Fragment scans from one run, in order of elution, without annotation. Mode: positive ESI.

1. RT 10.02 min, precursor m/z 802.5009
major (above 40% of base peak): 802.500
moderate (10-40%): 331.171 798.552
minor (below 10%): 105.042 122.063 140.066 178.960 183.117 198.949 199.088 246.104 259.199 275.244 276.111 278.228 287.145 336.203 375.201 376.215 435.223 463.254 467.228 493.179 510.716 529.992 593.822 595.324 615.249 627.226 653.771 710.340 782.521 793.098 799.367 799.464 799.546

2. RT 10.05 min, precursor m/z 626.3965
major (above 40% of base peak): 623.286 626.397
moderate (10-40%): 624.285
minor (below 10%): 155.068 171.066 199.096 215.087 218.074 243.125 283.262 287.150 291.142 391.182 410.077 419.191 435.223 461.225 474.253 475.211 476.221 477.234 478.224 479.232 486.202 489.228 513.266 515.241 521.259 531.232 551.267 559.231 560.251 605.273 622.442 623.375 623.447

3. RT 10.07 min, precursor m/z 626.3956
major (above 40% of base peak): 623.288 626.393
moderate (10-40%): 624.288
minor (below 10%): 133.081 165.089 171.062 177.001 199.093 218.076 227.131 248.132 287.150 374.144 375.213 391.152 405.177 421.236 447.225 461.230 475.214 476.216 531.244 550.262 551.268 552.259 553.292 554.303 559.219 560.240 567.301 605.276 606.271 606.422 623.444 624.351 624.856

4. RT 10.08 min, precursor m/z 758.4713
major (above 40% of base peak): 758.471
moderate (10-40%): 754.510
minor (below 10%): 114.138 115.063 131.045 137.056 140.073 151.065 169.069 186.080 201.109 228.148 233.182 234.199 247.142 259.117 304.142 325.180 350.150 379.682 389.224 408.326 419.221 436.231 443.076 463.246 478.796 479.257 523.284 676.363 701.403 711.441 712.221 738.474 755.519 756.403

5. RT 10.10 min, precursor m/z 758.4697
major (above 40% of base peak): 758.472
minor (below 10%): 93.067 121.063 171.062 177.093 179.140 183.099 194.108 199.100 232.091 233.182 234.190 244.119 245.066 245.882 246.107 262.102 271.155 275.199 287.148 315.174 316.180 347.167 419.224 449.239 489.255 507.274 659.285 685.402 686.376 699.397 750.286 754.527 755.350 755.529 756.407

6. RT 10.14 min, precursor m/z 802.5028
major (above 40% of base peak): 802.500
moderate (10-40%): 798.573
minor (below 10%): 127.040 133.085 155.071 166.090 172.066 202.088 215.089 227.132 233.186 243.001 243.117 258.146 271.141 331.165 415.021 435.222 463.251 479.242 514.324 552.297 567.287 601.194 662.896 712.528 781.543 797.557 797.607 798.517 799.457 799.513 799.557 800.428 800.546 800.681

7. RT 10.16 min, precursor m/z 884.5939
major (above 40% of base peak): 884.601
moderate (10-40%): 133.086 277.211 331.940
minor (below 10%): 89.060 122.078 147.077 148.081 149.097 177.111 191.107 207.138 209.107 221.134 233.189 264.961 277.281 278.212 315.188 391.199 478.174 479.730 530.331 594.434 647.437 679.282 682.094 684.494 760.477 764.010 771.332 780.921 818.476 835.345 867.590 868.579

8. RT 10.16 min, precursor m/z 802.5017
major (above 40% of base peak): 802.501
moderate (10-40%): 798.548 799.545
minor (below 10%): 99.083 139.120 152.068 168.113 171.065 194.936 199.088 215.067 215.106 219.074 234.195 258.852 271.144 276.111 288.994 303.141 309.204 363.263 385.223 391.186 523.264 551.318 559.685 595.319 666.948 753.367 757.102 781.495 798.628 799.431 800.297 800.540 800.783

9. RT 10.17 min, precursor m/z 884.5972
major (above 40% of base peak): 884.592
moderate (10-40%): 89.059 133.086 233.189 277.211 867.557 868.569
minor (below 10%): 107.060 121.063 122.984 129.068 147.078 150.065 159.120 163.112 173.013 191.002 207.047 221.178 226.951 235.026 259.205 265.172 278.218 353.991 361.198 545.146 637.224 674.452 713.449 729.249 757.485 783.460 801.511 847.329 881.052

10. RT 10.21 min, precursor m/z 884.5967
major (above 40% of base peak): 884.592
moderate (10-40%): 121.065 133.086 193.125 277.216 309.191 867.559 868.573
minor (below 10%): 109.065 109.091 117.087 118.104 131.068 149.093 149.131 150.063 157.063 163.109 217.092 221.144 233.154 233.179 237.117 260.111 318.218 387.947 500.259 500.305 547.323 558.980 570.865 615.195 618.185 681.218 711.421 807.420

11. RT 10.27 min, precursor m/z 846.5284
major (above 40% of base peak): 846.532
moderate (10-40%): 842.574
minor (below 10%): 89.060 133.084 133.099 134.088 171.066 199.115 200.103 232.097 233.194 234.198 261.122 262.104 278.217 298.166 306.817 324.184 327.288 331.174 351.163 497.363 507.282 522.421 609.236 610.281 610.756 639.360 669.389 687.482 701.848 713.446 754.981 788.444 842.402 843.576

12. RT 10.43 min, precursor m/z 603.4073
major (above 40% of base peak): 133.086 603.415
moderate (10-40%): 87.039 89.053 93.064 121.061 165.086 167.105 177.112 191.099 211.132 221.030 221.135 233.187 255.062 277.215 278.220 299.173 321.247 329.248 342.990 374.689 427.278 447.222 453.728 491.279 507.278 515.087 533.269 535.275
minor (below 10%): 223.148 252.117 259.211 409.297 442.200 499.783

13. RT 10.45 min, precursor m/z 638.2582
major (above 40% of base peak): 638.258
moderate (10-40%): 213.143 285.165 365.194 398.186 417.207 460.220 505.229 513.344 518.239 533.214 544.233 553.378 564.844 592.277 604.256 605.251 608.267 632.846 636.410
minor (below 10%): 128.947 173.050 205.069 233.148 251.080 353.283 431.234 469.326 473.235 488.205 502.213 517.129 517.212 591.257 603.240 620.190

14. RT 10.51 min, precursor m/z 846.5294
major (above 40% of base peak): 846.527
moderate (10-40%): 842.567
minor (below 10%): 133.064 133.080 134.087 147.084 159.114 177.121 184.977 185.082 216.099 232.091 233.171 233.194 271.164 278.211 279.147 279.226 283.174 289.175 301.174 309.210 313.276 321.238 378.117 398.050 479.248 507.276 516.282 583.360 611.321 657.261 716.557 795.510 808.986 843.577

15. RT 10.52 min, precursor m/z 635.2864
major (above 40% of base peak): 635.288
moderate (10-40%): 431.186 447.207 475.214 575.272 576.266
minor (below 10%): 178.058 237.108 310.134 361.962 389.173 403.181 404.190 417.169 432.206 446.208 459.176 459.221 460.233 461.200 474.205 476.220 488.186 505.235 519.237 531.251 547.226 547.281 548.284 548.922 577.253 591.249 607.285 608.292 632.391 633.373

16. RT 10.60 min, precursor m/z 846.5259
major (above 40% of base peak): 846.525
moderate (10-40%): 313.273 842.585
minor (below 10%): 87.042 127.075 141.051 177.119 220.945 245.935 255.048 262.103 277.214 289.855 328.169 337.128 348.174 349.243 363.107 378.199 391.279 404.755 419.212 490.912 590.538 597.382 599.433 600.876 601.466 604.476 700.038 713.455 773.321 808.083 842.485 843.578 844.467

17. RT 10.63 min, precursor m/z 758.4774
major (above 40% of base peak): 758.473
minor (below 10%): 89.059 119.046 127.035 155.075 171.062 177.109 188.063 213.115 215.095 216.097 243.115 259.120 265.168 281.163 311.183 339.257 348.167 375.201 391.190 403.191 419.225 435.221 479.237 507.285 523.271 658.256 659.287 660.278 661.284 715.321 754.476 754.524 755.467 755.531 756.542

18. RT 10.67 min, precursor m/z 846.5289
major (above 40% of base peak): 846.532
moderate (10-40%): 243.119 313.268 825.531 842.564
minor (below 10%): 121.100 141.048 141.088 167.075 177.108 181.121 213.116 236.954 237.983 239.986 247.208 275.204 287.141 306.778 308.086 309.198 316.187 351.257 375.707 419.229 480.051 507.274 523.276 583.359 605.534 651.749 669.430 826.606 842.847 843.567 844.499

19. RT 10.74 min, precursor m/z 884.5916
major (above 40% of base peak): 884.593
moderate (10-40%): 133.088 233.190 277.216 867.577 882.539
minor (below 10%): 87.041 117.070 120.007 147.080 150.067 165.094 172.113 177.109 211.129 233.073 234.169 234.188 237.128 313.271 327.925 375.208 387.215 420.193 457.811 471.910 481.396 482.400 484.232 516.098 583.083 640.358 670.963 847.498 867.894 868.565

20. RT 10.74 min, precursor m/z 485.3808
major (above 40% of base peak): 471.331 485.374
moderate (10-40%): 89.057 121.065 133.083 147.081 165.093 233.188 277.218 359.205 472.334
minor (below 10%): 102.068 118.076 132.053 159.116 166.108 173.109 177.111 177.135 206.976 209.117 221.146 243.154 253.142 254.144 259.208 283.174 286.930 301.282 309.171 315.175 348.729 359.150 421.770 483.271 483.420

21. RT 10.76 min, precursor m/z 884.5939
major (above 40% of base peak): 884.592
moderate (10-40%): 89.058 133.092 233.194
minor (below 10%): 119.039 121.063 131.066 135.080 147.080 149.092 150.064 177.109 200.946 209.115 259.201 277.215 278.213 300.983 309.195 313.273 353.193 395.265 401.797 491.273 569.067 578.684 580.414 609.438 680.148 711.287 813.222 846.953 867.563 868.552 869.564 882.603

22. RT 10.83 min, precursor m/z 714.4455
major (above 40% of base peak): 714.444
minor (below 10%): 88.047 121.106 122.066 148.085 156.069 157.065 166.097 171.064 188.062 196.088 234.190 235.197 246.098 255.147 257.138 277.221 278.217 287.135 320.153 322.898 375.208 376.207 418.202 435.235 463.246 464.247 479.240 505.315 507.271 539.353 641.361 710.498 711.499 712.790

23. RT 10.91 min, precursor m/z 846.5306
major (above 40% of base peak): 846.529
moderate (10-40%): 842.573
minor (below 10%): 87.042 166.099 199.087 201.074 205.046 228.080 259.114 262.100 269.173 321.237 331.207 336.939 365.245 375.198 392.203 419.225 518.211 549.737 578.345 590.219 595.328 610.265 624.395 631.880 696.396 744.365 773.436 779.503 787.445 807.995 825.529 843.568 844.049 844.592

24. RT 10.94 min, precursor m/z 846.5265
major (above 40% of base peak): 846.531
moderate (10-40%): 842.583
minor (below 10%): 121.025 131.073 133.088 156.077 216.130 227.070 233.188 238.991 245.186 277.215 284.820 305.151 305.229 331.171 336.923 391.177 404.232 428.939 436.228 442.789 522.818 604.472 613.345 687.440 713.439 714.453 733.396 735.493 773.437 808.006 825.545 834.647 843.438 843.575

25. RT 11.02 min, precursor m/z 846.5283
major (above 40% of base peak): 846.531
moderate (10-40%): 842.573
minor (below 10%): 89.050 119.084 139.069 140.069 188.067 211.131 217.121 227.132 229.106 232.085 234.194 243.118 244.852 246.108 272.144 289.126 303.143 331.177 400.988 481.387 501.014 507.273 611.321 615.331 625.090 693.997 709.324 721.379 724.214 773.405 778.625 781.683 807.991 843.572

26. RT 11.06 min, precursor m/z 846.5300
major (above 40% of base peak): 846.530
moderate (10-40%): 842.556 843.581
minor (below 10%): 111.079 113.132 127.037 133.085 208.076 216.096 217.057 221.947 233.186 234.185 258.730 259.115 271.147 277.212 288.145 290.114 291.192 304.145 322.982 327.206 419.225 421.217 457.152 507.273 595.336 605.473 620.342 713.446 807.660 808.001 825.554 842.683 844.496

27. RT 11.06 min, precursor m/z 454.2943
major (above 40% of base peak): 89.059 451.291
moderate (10-40%): 80.055 121.064 122.070 129.987 133.084 146.092 165.083 199.088 210.111 222.151 267.268 270.150 275.213 277.215 294.679 305.833 332.000 336.338 360.192 367.697 389.208 397.222 398.192 407.200 411.104 443.802 445.280 451.220 452.259 452.301 454.288

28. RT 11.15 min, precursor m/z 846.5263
major (above 40% of base peak): 846.529
moderate (10-40%): 313.267 842.567
minor (below 10%): 79.055 123.084 133.079 177.115 199.091 227.125 233.186 243.117 247.201 271.148 287.144 287.167 291.193 314.277 331.180 365.227 376.190 419.228 480.243 483.378 500.289 507.280 567.303 604.450 605.471 726.328 773.433 774.423 781.551 808.002 829.474 843.470 843.561

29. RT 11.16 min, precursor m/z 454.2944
major (above 40% of base peak): 389.218 389.714 451.296
moderate (10-40%): 79.056 107.087 133.066 144.070 166.088 175.111 177.115 188.100 199.083 199.126 225.042 226.109 233.182 256.882 261.126 265.014 268.989 276.128 277.209 285.019 297.160 318.198 331.179 343.196 355.299 370.726 405.388 434.271 450.290 451.225 451.755 452.299 452.343

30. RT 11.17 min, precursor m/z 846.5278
major (above 40% of base peak): 846.532
moderate (10-40%): 842.569 842.606
minor (below 10%): 133.085 135.092 159.076 184.887 199.095 215.080 272.154 278.208 305.121 313.269 317.166 331.220 365.249 375.199 405.248 435.217 436.222 437.121 478.285 502.941 510.304 523.273 585.460 601.435 655.971 713.439 790.170 808.006 808.944 825.549 843.592 844.892 845.023

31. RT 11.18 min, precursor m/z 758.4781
major (above 40% of base peak): 758.477
minor (below 10%): 127.036 139.072 149.097 171.058 188.064 192.125 199.093 216.101 218.076 226.949 232.090 234.191 277.210 287.146 287.866 315.178 331.172 359.210 419.222 435.220 444.712 479.208 479.253 507.272 508.281 523.275 625.401 686.387 700.606 730.887 737.403 754.527 755.403 755.547 756.526

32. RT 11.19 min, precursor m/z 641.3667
major (above 40% of base peak): 641.375
moderate (10-40%): 232.132 605.295 638.376 639.372
minor (below 10%): 121.010 145.101 169.077 191.101 195.113 231.101 233.195 251.027 312.094 315.148 325.025 391.179 434.935 460.252 470.269 483.951 488.773 551.141 552.816 561.586 571.797 599.437 608.392 616.897 618.999 621.932 624.573 626.391 638.462 638.788 639.102

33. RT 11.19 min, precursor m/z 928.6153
major (above 40% of base peak): 928.622
moderate (10-40%): 89.058 97.105 163.109 175.101 176.098 212.134 233.146 233.190 247.206 263.147 277.219 313.249 322.836 347.044 417.256 507.270 525.425 555.158 617.384 619.393 647.373 677.618 751.931 757.480 758.477 845.499 853.219 911.603 925.001
minor (below 10%): 177.127 227.025 322.927 358.966 367.049 907.246

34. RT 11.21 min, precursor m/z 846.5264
major (above 40% of base peak): 846.530
moderate (10-40%): 842.575
minor (below 10%): 133.085 155.069 158.057 175.067 177.129 199.081 232.092 233.186 279.216 287.143 290.141 313.268 314.911 331.181 332.169 375.197 417.009 419.221 435.219 442.231 479.248 497.382 523.154 523.270 579.374 595.313 595.368 612.336 669.367 751.055 758.476 773.423 825.545 843.552

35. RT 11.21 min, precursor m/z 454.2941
major (above 40% of base peak): 445.271 451.294 452.301
moderate (10-40%): 80.947 111.072 121.064 122.065 133.082 165.090 173.093 182.227 188.101 210.110 225.132 238.096 269.167 270.148 283.185 297.223 305.201 315.166 339.178 348.223 363.180 364.175 389.698 400.726 406.303 407.197 419.365 443.795 451.259

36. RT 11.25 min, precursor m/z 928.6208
major (above 40% of base peak): 928.613
moderate (10-40%): 133.087 163.000 270.854 277.214 683.424 911.588
minor (below 10%): 87.045 89.058 119.049 165.086 169.080 185.094 192.129 211.132 236.132 246.869 258.197 269.167 282.855 309.194 318.848 336.251 391.805 414.946 456.254 469.724 571.230 571.401 635.938 757.461 758.453 814.071 886.534 912.613 924.993

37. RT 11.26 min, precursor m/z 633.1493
major (above 40% of base peak): 633.145
moderate (10-40%): 223.062 225.043 285.010 287.007 299.062 301.062 357.066 371.096 372.097 373.099
minor (below 10%): 149.045 151.082 188.989 209.028 225.980 226.040 227.036 256.218 270.982 298.084 300.068 307.053 356.072 357.034 358.062 373.160 374.098 431.078 445.116 446.120 448.119 614.311 621.512 630.401 631.336

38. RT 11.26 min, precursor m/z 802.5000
major (above 40% of base peak): 802.500
moderate (10-40%): 798.552
minor (below 10%): 89.058 133.084 186.165 199.097 218.079 233.192 234.194 234.928 253.143 262.102 271.153 278.250 287.139 293.134 303.951 313.275 316.185 331.178 359.213 463.255 493.275 523.276 551.292 567.297 622.491 623.108 633.891 669.427 729.395 781.456 797.542 799.549 799.739 800.549

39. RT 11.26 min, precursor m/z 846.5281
major (above 40% of base peak): 846.530
moderate (10-40%): 713.438 842.577
minor (below 10%): 89.063 135.078 165.084 177.128 180.152 215.088 216.095 221.122 248.181 262.108 278.215 287.145 313.267 333.242 347.160 377.206 419.220 429.087 507.354 519.355 522.308 567.317 655.337 757.454 758.521 773.417 786.807 808.017 825.534 826.544 843.551 844.540 844.590

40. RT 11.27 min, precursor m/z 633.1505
major (above 40% of base peak): 633.150
moderate (10-40%): 131.072 223.061 224.068 225.042 285.014 299.059 300.062 301.058 355.068 356.072 357.071 371.120 372.102 373.098 629.895
minor (below 10%): 177.107 207.039 216.979 219.138 229.019 265.171 269.014 287.013 298.078 355.114 374.108 375.081 419.230 420.987 462.203 472.999 518.155 521.116 616.430 629.340

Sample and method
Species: Citrus sinensis
Acquired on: maXis 4G
Material: leaf
Extract: ethanol (100%)
Dataset: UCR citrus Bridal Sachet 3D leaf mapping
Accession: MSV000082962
